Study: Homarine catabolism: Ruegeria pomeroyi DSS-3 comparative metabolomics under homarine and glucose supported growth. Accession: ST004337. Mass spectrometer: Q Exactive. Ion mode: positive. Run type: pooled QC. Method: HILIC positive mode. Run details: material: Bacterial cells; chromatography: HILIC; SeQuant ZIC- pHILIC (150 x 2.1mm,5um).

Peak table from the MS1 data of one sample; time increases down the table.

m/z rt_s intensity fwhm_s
486.2526 90 3.3e4 2
283.1901 90 3.0e4 2
269.1534 90 5.6e4 21
258.2061 90 5.4e4 13
239.1638 90 4.2e4 16
468.2429 90 4.1e4 14
88.1125 90 3.3e4 5
327.1590 90 3.0e4 4
311.2327 90 2.9e4 3
542.2797 91 3.5e4 2
422.2019 91 3.2e4 2
219.1741 91 3.0e4 8
351.2373 91 2.7e4 2
111.0554 91 2.6e4 2
291.1434 91 6.9e4 12
334.1858 91 5.2e4 15
452.2645 91 4.7e4 10
379.2078 91 4.3e4 7
502.3581 91 4.0e4 4
352.2686 91 4.0e4 9
310.2011 91 3.4e4 7
313.1430 91 4.5e4 24
219.1378 91 4.0e4 15
310.1645 91 3.7e4 12
354.2275 91 3.6e4 7
304.1900 91 3.5e4 7
151.1309 91 3.4e4 4
85.0653 91 3.0e4 4
380.2277 91 2.8e4 3
401.2936 91 2.5e4 1
426.2326 91 7.2e4 16
452.2120 91 5.3e4 13
241.1795 91 5.1e4 12
306.2057 91 4.4e4 3
381.2669 91 4.1e4 3
496.2932 91 3.1e4 6
348.1649 91 2.8e4 3
117.0911 91 2.3e4 3
394.2077 92 5.9e4 16
376.2130 92 5.0e4 17
